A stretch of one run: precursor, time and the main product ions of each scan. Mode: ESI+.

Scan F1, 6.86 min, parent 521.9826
mz_array = np.array([80.050, 110.072, 112.051, 122.071, 123.074, 124.051, 125.054, 140.082, 165.077, 278.883, 487.961, 488.967, 489.955, 490.958, 491.953, 492.957, 503.989, 505.986, 520.001])
intensity_array = np.array([1, 2, 3, 29, 2, 100, 6, 2, 2, 2, 11, 2, 25, 4, 12, 2, 1, 2, 3])

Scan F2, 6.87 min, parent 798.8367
mz_array = np.array([306.995, 308.993, 336.992, 352.017, 354.015, 385.913, 387.913, 403.908, 413.908, 414.911, 415.907, 416.911, 417.905, 428.919, 430.920, 432.931, 434.931, 458.914, 460.908, 779.813, 781.811, 783.810, 796.839, 798.837])
intensity_array = np.array([12, 13, 6, 9, 8, 7, 16, 11, 38, 9, 100, 14, 38, 9, 20, 18, 7, 11, 5, 9, 12, 8, 52, 82])

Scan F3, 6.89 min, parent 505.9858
mz_array = np.array([96.056, 97.063, 98.061, 108.056, 110.072, 123.067, 124.087, 125.083, 126.066, 136.087, 138.066, 140.082, 141.113, 151.061, 167.093, 194.104, 239.961, 278.884, 292.881, 294.879, 296.877, 471.962, 472.970, 473.960, 474.965, 475.958, 503.987, 505.985])
intensity_array = np.array([29, 7, 3, 6, 12, 3, 85, 20, 4, 9, 5, 20, 23, 16, 34, 4, 3, 5, 5, 10, 5, 5, 4, 10, 3, 4, 46, 100])

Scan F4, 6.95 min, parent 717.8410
mz_array = np.array([218.104, 224.991, 226.989, 240.973, 242.971, 276.886, 278.884, 280.882, 292.881, 294.878, 295.882, 296.876, 318.915, 350.972, 352.968, 376.950, 377.953, 378.948, 379.951, 380.946, 403.961, 405.958, 407.957, 697.832, 699.830, 701.828, 715.842, 717.841])
intensity_array = np.array([3, 3, 3, 4, 5, 11, 29, 11, 20, 49, 4, 19, 3, 3, 7, 16, 3, 38, 4, 14, 5, 12, 5, 3, 4, 3, 60, 100])

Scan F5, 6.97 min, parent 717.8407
mz_array = np.array([218.105, 224.991, 226.989, 240.973, 242.971, 269.958, 276.886, 278.883, 280.881, 292.880, 294.878, 295.882, 296.876, 350.970, 352.968, 354.966, 376.949, 378.947, 379.951, 380.945, 403.960, 405.958, 407.956, 697.831, 699.830, 701.827, 715.842, 717.840])
intensity_array = np.array([3, 4, 4, 5, 4, 2, 13, 30, 11, 20, 49, 4, 18, 3, 7, 3, 15, 36, 5, 14, 5, 11, 4, 3, 4, 3, 60, 100])

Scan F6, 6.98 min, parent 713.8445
mz_array = np.array([197.967, 218.105, 224.991, 237.999, 240.973, 242.971, 267.960, 276.886, 278.883, 280.881, 292.880, 293.884, 294.878, 295.882, 296.876, 316.916, 318.915, 350.970, 352.968, 376.949, 377.953, 378.947, 379.950, 380.945, 403.960, 405.958, 697.833, 713.844])
intensity_array = np.array([6, 7, 12, 6, 17, 7, 8, 64, 62, 8, 100, 8, 98, 6, 13, 6, 6, 15, 13, 81, 9, 76, 7, 11, 25, 26, 14, 91])

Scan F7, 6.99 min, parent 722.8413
mz_array = np.array([199.965, 216.968, 226.989, 239.996, 242.971, 269.958, 278.884, 280.882, 281.885, 294.879, 295.883, 296.877, 297.881, 320.913, 352.968, 354.966, 378.947, 379.951, 380.945, 381.949, 405.958, 407.956, 408.960, 701.828, 718.842, 719.838, 720.841, 722.840])
intensity_array = np.array([2, 2, 4, 2, 5, 2, 15, 23, 2, 23, 4, 37, 4, 2, 3, 6, 21, 5, 31, 5, 6, 11, 2, 4, 4, 100, 33, 9])

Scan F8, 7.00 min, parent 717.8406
mz_array = np.array([218.105, 224.991, 226.988, 240.973, 242.971, 276.886, 278.883, 279.887, 280.882, 292.880, 294.878, 295.882, 296.876, 318.915, 350.970, 352.968, 354.966, 376.949, 378.947, 379.950, 380.945, 403.960, 405.958, 407.956, 699.829, 701.827, 715.841, 717.839])
intensity_array = np.array([3, 3, 4, 5, 5, 13, 31, 2, 12, 21, 51, 4, 20, 3, 3, 7, 3, 15, 37, 4, 14, 5, 12, 4, 4, 2, 61, 100])

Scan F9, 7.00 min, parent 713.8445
mz_array = np.array([197.967, 218.105, 224.990, 237.999, 240.973, 242.972, 267.960, 276.885, 278.883, 280.881, 292.880, 293.884, 294.879, 295.882, 296.876, 316.916, 318.914, 350.970, 352.968, 376.949, 377.953, 378.947, 379.951, 380.946, 403.960, 405.958, 697.831, 713.844])
intensity_array = np.array([7, 6, 12, 7, 15, 7, 7, 61, 62, 8, 100, 7, 97, 6, 14, 6, 6, 15, 16, 81, 9, 81, 7, 12, 25, 27, 13, 90])

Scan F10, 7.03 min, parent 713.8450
mz_array = np.array([197.967, 214.970, 218.105, 224.991, 237.998, 240.974, 242.971, 267.961, 276.886, 278.884, 280.882, 292.881, 293.885, 294.879, 296.877, 297.023, 316.918, 350.970, 352.968, 376.950, 377.953, 378.948, 379.951, 380.946, 403.961, 405.959, 697.833, 713.845])
intensity_array = np.array([6, 7, 7, 14, 7, 16, 6, 7, 62, 63, 9, 100, 7, 95, 13, 6, 6, 15, 15, 81, 9, 78, 7, 11, 26, 27, 13, 90])

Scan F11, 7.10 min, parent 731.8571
mz_array = np.array([72.081, 224.990, 226.989, 240.972, 242.971, 276.885, 278.883, 280.881, 292.881, 294.878, 295.881, 296.876, 321.887, 336.948, 364.984, 366.983, 367.987, 368.982, 390.966, 392.963, 393.966, 394.961, 419.973, 435.969, 727.857, 728.863, 729.857, 731.854])
intensity_array = np.array([24, 2, 2, 2, 2, 5, 12, 4, 12, 24, 2, 11, 2, 2, 8, 18, 2, 6, 8, 23, 3, 9, 3, 3, 2, 2, 63, 100])

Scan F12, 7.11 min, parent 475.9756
mz_array = np.array([98.071, 110.071, 111.073, 473.976, 475.974])
intensity_array = np.array([5, 100, 5, 16, 42])

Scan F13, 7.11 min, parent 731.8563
mz_array = np.array([72.081, 224.991, 226.990, 240.973, 242.972, 276.886, 278.884, 280.882, 292.881, 294.879, 295.882, 296.878, 321.888, 336.950, 364.984, 366.984, 367.987, 368.983, 390.966, 392.964, 393.967, 394.962, 419.975, 433.972, 435.971, 728.862, 729.858, 731.857])
intensity_array = np.array([42, 3, 3, 3, 3, 7, 17, 7, 15, 31, 3, 14, 2, 3, 10, 24, 4, 11, 13, 28, 4, 11, 4, 2, 4, 3, 63, 100])

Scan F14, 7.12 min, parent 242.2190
mz_array = np.array([81.070, 93.070, 95.086, 96.081, 181.122, 212.191, 233.214, 234.220, 242.219])
intensity_array = np.array([6, 4, 3, 4, 4, 6, 100, 17, 75])

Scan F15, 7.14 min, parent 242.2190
mz_array = np.array([67.055, 79.055, 81.071, 91.055, 93.071, 95.087, 96.082, 181.125, 212.192, 233.215, 234.222, 242.221])
intensity_array = np.array([3, 4, 4, 3, 2, 3, 4, 2, 5, 100, 16, 65])

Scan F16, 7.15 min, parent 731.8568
mz_array = np.array([72.082, 73.085, 240.976, 242.973, 276.888, 278.886, 280.884, 292.883, 294.881, 296.879, 336.952, 364.987, 366.986, 367.989, 368.985, 390.968, 392.967, 393.970, 394.963, 419.977, 435.973, 728.869, 729.864, 731.861])
intensity_array = np.array([25, 2, 3, 4, 7, 18, 7, 12, 29, 12, 2, 7, 19, 2, 6, 9, 22, 3, 9, 3, 3, 3, 59, 100])

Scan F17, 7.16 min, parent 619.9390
mz_array = np.array([147.069, 190.075, 197.969, 198.977, 199.979, 200.975, 218.106, 224.992, 225.989, 226.990, 238.000, 251.968, 253.965, 273.888, 275.886, 276.888, 278.886, 288.888, 290.886, 316.920, 318.917, 331.894, 333.891, 350.972, 352.970, 376.953, 378.950, 619.944])
intensity_array = np.array([3, 2, 4, 63, 5, 28, 4, 8, 3, 4, 3, 4, 2, 2, 2, 12, 14, 2, 3, 3, 3, 2, 2, 4, 5, 13, 16, 100])

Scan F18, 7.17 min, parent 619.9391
mz_array = np.array([147.069, 190.075, 197.970, 198.977, 199.979, 200.975, 218.107, 224.993, 225.990, 226.991, 238.000, 239.999, 251.968, 253.966, 275.886, 276.888, 278.886, 288.889, 290.886, 297.026, 316.920, 318.918, 333.892, 350.973, 352.972, 376.953, 378.951, 619.944])
intensity_array = np.array([3, 2, 4, 61, 4, 28, 4, 7, 2, 3, 3, 2, 4, 2, 2, 11, 13, 2, 2, 2, 2, 3, 2, 4, 5, 13, 15, 100])

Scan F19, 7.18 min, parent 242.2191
mz_array = np.array([81.071, 95.087, 96.082, 181.124, 212.193, 233.216, 234.223, 242.221])
intensity_array = np.array([3, 3, 3, 4, 4, 100, 18, 64])

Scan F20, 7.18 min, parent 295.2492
mz_array = np.array([96.057, 110.072, 124.088, 125.091, 141.115, 293.236, 293.297, 295.251])
intensity_array = np.array([8, 22, 91, 7, 8, 19, 14, 100])

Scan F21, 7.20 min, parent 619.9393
mz_array = np.array([147.069, 190.075, 197.969, 198.976, 199.979, 200.974, 201.978, 218.106, 224.992, 225.989, 226.990, 238.000, 251.967, 273.887, 275.886, 276.887, 278.886, 288.888, 290.885, 316.919, 318.917, 333.892, 350.973, 352.970, 376.952, 378.950, 379.953, 619.943])
intensity_array = np.array([4, 2, 4, 62, 5, 28, 2, 5, 8, 3, 3, 3, 4, 2, 2, 12, 14, 2, 3, 3, 3, 2, 4, 5, 13, 15, 2, 100])

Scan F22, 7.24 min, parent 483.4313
mz_array = np.array([115.040, 253.965, 270.969, 278.886, 280.884, 294.880, 349.887, 366.913, 368.911, 378.913, 380.911, 465.423, 480.946, 483.434])
intensity_array = np.array([7, 13, 10, 32, 19, 12, 5, 30, 18, 19, 10, 14, 7, 100])

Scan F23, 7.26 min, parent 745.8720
mz_array = np.array([84.046, 197.968, 276.887, 278.884, 279.888, 280.883, 292.881, 294.880, 296.880, 319.876, 321.945, 323.942, 324.946, 325.941, 379.002, 381.000, 383.000, 389.917, 404.983, 406.980, 408.979, 420.942, 422.939, 424.935, 743.876, 745.874])
intensity_array = np.array([7, 5, 28, 64, 5, 19, 11, 23, 6, 5, 21, 61, 5, 25, 8, 14, 5, 7, 7, 16, 7, 6, 21, 7, 65, 100])

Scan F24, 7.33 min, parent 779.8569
mz_array = np.array([93.058, 120.081, 121.087, 224.992, 226.989, 382.953, 384.950, 386.949, 402.045, 404.045, 412.974, 414.984, 416.984, 438.965, 440.964, 441.968, 442.963, 465.977, 467.976, 481.973, 483.970, 485.969, 777.860, 779.858])
intensity_array = np.array([14, 100, 15, 3, 2, 3, 6, 3, 3, 3, 5, 8, 3, 6, 11, 3, 5, 2, 6, 4, 10, 4, 29, 43])

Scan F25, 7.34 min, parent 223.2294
mz_array = np.array([200.192, 221.213, 223.229])
intensity_array = np.array([4, 41, 100])

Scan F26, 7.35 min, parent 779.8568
mz_array = np.array([93.058, 120.081, 121.087, 382.953, 384.950, 386.949, 402.046, 404.044, 412.974, 414.984, 416.982, 438.965, 440.964, 442.964, 467.975, 481.971, 483.970, 485.967, 777.859, 779.856])
intensity_array = np.array([17, 100, 18, 3, 7, 3, 4, 5, 5, 7, 4, 7, 15, 6, 6, 3, 10, 5, 31, 53])

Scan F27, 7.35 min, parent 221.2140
mz_array = np.array([95.086, 221.214])
intensity_array = np.array([7, 100])

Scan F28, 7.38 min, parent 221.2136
mz_array = np.array([95.086, 191.001, 207.032, 221.214])
intensity_array = np.array([9, 10, 15, 100])

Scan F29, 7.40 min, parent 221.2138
mz_array = np.array([191.001, 207.032, 209.012, 221.214])
intensity_array = np.array([24, 53, 14, 100])

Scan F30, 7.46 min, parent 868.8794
mz_array = np.array([95.061, 96.065, 112.087, 138.066, 139.069, 264.868, 278.883, 292.880, 294.879, 296.877, 422.939, 446.950, 504.006, 527.988, 529.986, 530.989, 531.985, 864.880, 866.879, 868.879])
intensity_array = np.array([100, 4, 28, 57, 6, 9, 4, 4, 9, 4, 5, 5, 8, 12, 25, 4, 13, 4, 33, 50])

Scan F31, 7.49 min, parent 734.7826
mz_array = np.array([251.965, 253.963, 268.968, 269.971, 270.966, 271.969, 276.885, 277.889, 278.883, 279.887, 280.881, 281.885, 289.881, 291.879, 293.877, 319.892, 321.890, 323.887, 347.886, 349.884, 350.888, 351.883, 365.897, 366.900, 367.895, 368.898, 369.893, 370.896])
intensity_array = np.array([12, 12, 34, 4, 34, 3, 41, 4, 100, 8, 37, 3, 3, 8, 3, 2, 4, 2, 16, 38, 4, 15, 37, 4, 91, 10, 36, 3])

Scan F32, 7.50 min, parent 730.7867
mz_array = np.array([251.965, 252.968, 253.964, 268.968, 269.971, 270.966, 271.969, 276.886, 277.889, 278.883, 279.888, 280.882, 289.882, 291.879, 319.891, 321.889, 330.883, 332.881, 347.886, 348.889, 349.884, 350.888, 351.883, 365.897, 366.900, 367.895, 368.899, 369.893])
intensity_array = np.array([21, 2, 10, 58, 5, 26, 2, 100, 7, 96, 5, 14, 8, 7, 5, 5, 2, 2, 33, 3, 33, 3, 5, 81, 8, 74, 6, 11])

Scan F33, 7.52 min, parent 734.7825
mz_array = np.array([251.965, 253.963, 268.968, 269.971, 270.966, 271.969, 276.886, 277.889, 278.884, 279.887, 280.882, 281.885, 289.882, 291.879, 293.877, 319.892, 321.890, 347.887, 348.890, 349.885, 350.888, 351.882, 365.897, 366.901, 367.895, 368.899, 369.893, 370.897])
intensity_array = np.array([14, 12, 36, 4, 34, 3, 43, 4, 100, 8, 35, 3, 3, 8, 3, 2, 4, 15, 2, 35, 3, 13, 33, 4, 82, 8, 32, 3])

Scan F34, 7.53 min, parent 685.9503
mz_array = np.array([80.050, 93.057, 106.065, 120.081, 121.086, 198.975, 200.973, 224.988, 226.987, 237.999, 239.995, 250.179, 278.884, 382.953, 384.950, 386.949, 440.963, 467.975, 682.959, 683.954, 685.952])
intensity_array = np.array([2, 17, 2, 100, 15, 2, 3, 2, 2, 3, 3, 2, 3, 2, 8, 4, 2, 3, 3, 54, 56])

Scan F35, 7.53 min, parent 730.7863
mz_array = np.array([224.978, 251.966, 252.967, 253.964, 268.968, 269.971, 270.966, 271.970, 276.886, 277.889, 278.884, 279.887, 280.882, 289.882, 291.879, 319.892, 321.890, 332.882, 347.887, 348.890, 349.885, 350.888, 351.883, 365.897, 366.901, 367.895, 368.898, 369.894])
intensity_array = np.array([2, 19, 2, 9, 56, 5, 25, 2, 100, 7, 93, 6, 14, 8, 8, 4, 4, 2, 35, 3, 34, 3, 5, 82, 8, 78, 7, 11])

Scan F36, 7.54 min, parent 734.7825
mz_array = np.array([251.965, 253.964, 268.968, 269.972, 270.966, 271.970, 276.886, 277.889, 278.884, 279.887, 280.882, 281.885, 289.881, 291.879, 293.877, 321.890, 332.882, 347.887, 348.890, 349.885, 350.887, 351.883, 365.897, 366.900, 367.895, 368.899, 369.893, 370.897])
intensity_array = np.array([14, 13, 37, 4, 37, 4, 44, 4, 100, 9, 39, 3, 3, 8, 3, 5, 2, 14, 2, 33, 3, 13, 28, 4, 72, 7, 28, 3])

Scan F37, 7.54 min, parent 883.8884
mz_array = np.array([96.056, 97.063, 98.071, 109.064, 110.071, 111.074, 127.098, 153.077, 167.093, 294.879, 420.938, 422.937, 424.937, 459.962, 461.960, 463.958, 517.020, 519.018, 521.016, 543.000, 544.998, 546.996, 588.004, 879.894, 880.897, 881.891, 883.890])
intensity_array = np.array([1, 1, 3, 5, 100, 5, 5, 7, 1, 1, 2, 3, 1, 1, 3, 1, 2, 3, 1, 2, 5, 2, 1, 2, 1, 17, 25])

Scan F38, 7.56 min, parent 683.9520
mz_array = np.array([93.058, 120.081, 121.087, 198.974, 200.973, 237.998, 278.884, 382.952, 384.950, 681.954, 683.954])
intensity_array = np.array([17, 100, 15, 4, 4, 4, 3, 3, 8, 20, 53])

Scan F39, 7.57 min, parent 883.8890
mz_array = np.array([93.045, 96.055, 97.063, 98.072, 109.064, 110.071, 111.074, 127.098, 151.062, 153.077, 294.878, 420.938, 422.938, 424.935, 459.962, 461.961, 463.958, 517.019, 519.018, 521.016, 543.000, 544.997, 546.996, 588.005, 879.893, 881.891, 883.889])
intensity_array = np.array([1, 1, 1, 3, 6, 100, 5, 5, 1, 7, 2, 1, 3, 1, 1, 3, 1, 1, 3, 1, 2, 5, 2, 1, 2, 13, 20])

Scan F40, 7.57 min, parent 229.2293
mz_array = np.array([81.070, 95.086, 109.101, 175.148, 193.159, 211.169, 229.229])
intensity_array = np.array([3, 10, 5, 6, 6, 5, 100])

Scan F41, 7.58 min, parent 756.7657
mz_array = np.array([276.886, 278.884, 280.881, 292.881, 293.883, 294.879, 295.882, 296.877, 335.960, 337.957, 338.960, 339.956, 387.879, 389.877, 390.881, 390.930, 391.876, 392.927, 407.889, 418.959, 420.957])
intensity_array = np.array([9, 13, 7, 48, 6, 100, 7, 31, 22, 42, 4, 13, 16, 36, 3, 4, 17, 7, 5, 3, 8])

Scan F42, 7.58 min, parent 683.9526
mz_array = np.array([93.058, 120.081, 121.087, 198.975, 237.998, 278.882, 382.952, 384.950, 386.947, 681.955, 683.953])
intensity_array = np.array([16, 100, 15, 4, 4, 4, 4, 8, 3, 17, 49])

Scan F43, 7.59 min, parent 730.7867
mz_array = np.array([251.965, 253.964, 268.968, 269.971, 270.967, 276.886, 277.888, 278.884, 279.888, 280.882, 289.881, 291.879, 319.892, 321.889, 347.887, 348.890, 349.885, 350.888, 351.881, 365.897, 366.902, 367.895, 368.897, 369.894, 407.964])
intensity_array = np.array([17, 8, 53, 5, 24, 100, 7, 95, 7, 15, 7, 8, 4, 4, 31, 3, 30, 3, 5, 73, 6, 72, 5, 11, 4])

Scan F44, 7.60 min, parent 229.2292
mz_array = np.array([81.071, 95.086, 109.101, 175.148, 229.229])
intensity_array = np.array([3, 6, 3, 3, 100])

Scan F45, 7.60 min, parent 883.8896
mz_array = np.array([98.072, 109.063, 110.071, 111.074, 127.098, 153.077, 292.882, 294.880, 420.940, 422.938, 459.962, 461.960, 463.958, 517.018, 519.018, 521.017, 542.999, 544.997, 546.997, 879.895, 880.896, 881.892, 883.890])
intensity_array = np.array([3, 6, 100, 6, 4, 7, 1, 2, 1, 3, 1, 3, 1, 1, 3, 1, 2, 5, 2, 2, 1, 16, 23])

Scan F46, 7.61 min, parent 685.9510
mz_array = np.array([80.050, 93.057, 120.081, 121.087, 224.990, 226.987, 239.997, 278.885, 384.950, 386.949, 467.974, 682.960, 683.953, 685.952])
intensity_array = np.array([2, 19, 100, 14, 2, 2, 3, 3, 8, 4, 3, 3, 47, 53])

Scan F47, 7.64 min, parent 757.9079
mz_array = np.array([276.885, 278.884, 280.883, 292.881, 294.879, 296.878, 335.960, 336.962, 337.958, 338.960, 339.956, 340.958, 389.878, 407.036, 409.032, 418.961, 420.959, 421.963, 422.956, 755.912, 757.910])
intensity_array = np.array([14, 26, 8, 4, 8, 3, 41, 6, 100, 9, 37, 3, 3, 2, 5, 7, 16, 3, 7, 29, 42])

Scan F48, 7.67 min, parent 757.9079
mz_array = np.array([276.886, 278.884, 279.888, 280.883, 292.880, 294.879, 296.877, 335.959, 336.963, 337.957, 338.960, 339.956, 340.958, 374.935, 376.933, 409.030, 418.960, 420.958, 421.962, 422.956, 755.911, 757.908])
intensity_array = np.array([15, 31, 3, 10, 8, 12, 4, 43, 6, 100, 11, 38, 3, 3, 5, 4, 7, 16, 3, 5, 26, 40])

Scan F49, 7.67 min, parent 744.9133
mz_array = np.array([84.044, 268.968, 276.885, 278.884, 280.881, 293.894, 307.152, 309.203, 335.959, 337.957, 338.961, 339.956, 349.885, 374.935, 376.932, 377.934, 378.928, 404.945, 405.965, 406.944, 407.963, 408.943, 408.965, 409.961, 422.938, 741.841, 742.916, 744.914])
intensity_array = np.array([8, 5, 13, 27, 11, 8, 6, 5, 38, 100, 12, 40, 6, 15, 27, 5, 10, 12, 30, 28, 64, 9, 11, 25, 9, 5, 34, 57])

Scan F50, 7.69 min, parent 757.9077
mz_array = np.array([102.054, 127.050, 197.966, 276.885, 277.889, 278.883, 279.887, 280.881, 292.880, 294.878, 335.959, 336.960, 337.957, 338.960, 339.955, 340.959, 374.933, 376.931, 392.927, 418.959, 419.963, 420.957, 421.961, 422.956, 753.910, 754.917, 755.910, 757.908])
intensity_array = np.array([1, 1, 1, 14, 2, 29, 2, 11, 2, 2, 41, 6, 100, 12, 39, 4, 2, 1, 2, 8, 1, 21, 3, 8, 2, 1, 33, 49])

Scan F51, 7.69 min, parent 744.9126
mz_array = np.array([100.075, 276.885, 278.884, 280.882, 309.203, 335.960, 336.962, 337.958, 338.961, 339.955, 374.933, 376.931, 378.927, 404.945, 405.965, 406.944, 407.963, 408.965, 409.962, 422.939, 742.914, 744.912])
intensity_array = np.array([5, 13, 29, 11, 5, 38, 5, 100, 10, 37, 9, 18, 7, 9, 25, 18, 62, 10, 23, 6, 36, 64])

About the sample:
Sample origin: Pseudoceratina (sponge)
Method: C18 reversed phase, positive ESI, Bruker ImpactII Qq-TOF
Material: frozen sponge tissue
Extract: dichloromethane-methanol (1:1)
Dataset: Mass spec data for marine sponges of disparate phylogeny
